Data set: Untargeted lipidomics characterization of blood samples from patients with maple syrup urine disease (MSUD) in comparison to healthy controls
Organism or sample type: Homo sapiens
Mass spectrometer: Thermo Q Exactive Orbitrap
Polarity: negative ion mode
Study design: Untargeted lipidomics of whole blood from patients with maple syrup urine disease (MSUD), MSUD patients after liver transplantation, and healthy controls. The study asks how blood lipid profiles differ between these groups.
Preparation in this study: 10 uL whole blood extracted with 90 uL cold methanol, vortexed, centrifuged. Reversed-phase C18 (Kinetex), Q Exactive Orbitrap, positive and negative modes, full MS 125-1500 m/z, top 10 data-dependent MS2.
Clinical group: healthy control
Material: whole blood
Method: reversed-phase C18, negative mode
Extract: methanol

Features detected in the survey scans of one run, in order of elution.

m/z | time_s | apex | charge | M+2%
327.254 | 234 | 4.6e4 | - | -
167.833 | 234 | 4.3e4 | - | -
199.061 | 234 | 4.3e4 | - | -
255.087 | 234 | 4.0e4 | - | -
155.070 | 234 | 3.9e4 | - | -
331.176 | 234 | 3.8e4 | - | -
169.050 | 234 | 3.8e4 | - | -
351.221 | 234 | 3.6e4 | - | -
303.145 | 234 | 3.6e4 | - | -
299.187 | 234 | 3.6e4 | - | -
261.134 | 234 | 3.5e4 | - | -
418.974 | 234 | 3.5e4 | - | -
197.081 | 234 | 3.5e4 | - | -
233.103 | 234 | 3.5e4 | - | -
217.071 | 234 | 3.5e4 | - | -
268.156 | 234 | 3.3e4 | - | -
253.145 | 234 | 3.2e4 | - | -
343.140 | 234 | 3.1e4 | - | -
271.155 | 234 | 3.1e4 | - | -
131.034 | 234 | 3.1e4 | - | -
215.056 | 234 | 3.1e4 | - | -
259.155 | 234 | 3.0e4 | - | -
315.254 | 234 | 3.0e4 | - | -
167.070 | 234 | 2.8e4 | - | -
227.015 | 234 | 2.7e4 | - | -
285.171 | 234 | 2.6e4 | - | -
743.544 | 234 | 2.5e4 | - | -
269.103 | 234 | 2.5e4 | - | -
315.109 | 234 | 2.4e4 | - | -
341.146 | 234 | 2.4e4 | - | -
186.113 | 234 | 2.3e4 | - | -
127.039 | 234 | 2.3e4 | - | -
357.229 | 234 | 2.3e4 | - | -
891.766 | 234 | 2.4e5 | 1 | -
967.797 | 234 | 2.0e5 | 1 | -
215.092 | 234 | 1.9e5 | - | -
867.722 | 234 | 1.6e5 | 1 | 38
242.176 | 234 | 1.4e5 | - | -
145.049 | 234 | 9.0e4 | - | -
239.096 | 234 | 8.0e4 | - | -
255.197 | 234 | 7.8e4 | - | -
903.767 | 234 | 7.4e4 | 1 | -
227.129 | 234 | 7.4e4 | - | -
199.097 | 234 | 6.0e4 | - | -
203.092 | 234 | 5.8e4 | - | -
169.086 | 234 | 5.7e4 | - | -
183.065 | 234 | 5.7e4 | - | -
341.270 | 234 | 5.1e4 | - | -
145.086 | 234 | 5.0e4 | - | -
329.161 | 234 | 4.9e4 | - | -
331.140 | 234 | 4.7e4 | - | -
345.156 | 234 | 4.1e4 | - | -
315.145 | 234 | 3.9e4 | - | -
285.135 | 234 | 3.8e4 | - | -
229.071 | 234 | 3.7e4 | - | -
317.161 | 234 | 3.5e4 | - | -
157.050 | 235 | 7.4e4 | - | -
143.034 | 235 | 6.9e4 | - | -
221.121 | 235 | 5.7e4 | - | -
285.207 | 235 | 4.3e4 | - | -
299.099 | 235 | 4.2e4 | - | -
993.812 | 235 | 4.0e4 | - | -
289.129 | 235 | 3.9e4 | - | -
231.123 | 235 | 3.6e4 | - | -
303.109 | 235 | 3.1e4 | - | -
175.060 | 235 | 3.1e4 | - | -
299.223 | 235 | 3.1e4 | - | -
299.114 | 235 | 3.0e4 | - | -
667.516 | 235 | 2.9e4 | - | -
283.029 | 235 | 2.8e4 | - | -
213.926 | 235 | 2.3e4 | - | -
162.841 | 235 | 1.7e5 | - | -
231.087 | 235 | 1.3e5 | - | -
173.081 | 235 | 1.3e5 | - | -
259.119 | 235 | 9.0e4 | - | -
243.124 | 235 | 8.5e4 | - | -
213.076 | 235 | 7.6e4 | - | -
243.160 | 235 | 6.6e4 | - | -
257.176 | 235 | 5.5e4 | - | -
213.113 | 235 | 4.6e4 | - | -
287.150 | 235 | 4.5e4 | - | -
241.144 | 235 | 4.0e4 | - | -
347.135 | 235 | 3.9e4 | - | -
141.052 | 235 | 3.7e4 | - | -
128.034 | 235 | 3.6e4 | - | -
168.831 | 235 | 3.5e4 | - | -
359.172 | 235 | 3.4e4 | - | -
313.239 | 235 | 3.4e4 | - | -
247.119 | 235 | 3.2e4 | - | -
389.182 | 235 | 2.9e4 | - | -
297.047 | 235 | 2.8e4 | - | -
450.297 | 235 | 2.8e4 | - | -
161.081 | 235 | 2.6e4 | - | -
269.140 | 235 | 2.6e4 | - | -
283.155 | 235 | 2.4e4 | - | -
674.184 | 236 | 1.8e5 | 1 | -
164.839 | 236 | 1.6e5 | - | -
165.836 | 236 | 1.4e5 | - | -
163.839 | 236 | 1.2e5 | - | -
972.897 | 236 | 9.8e4 | 1 | -
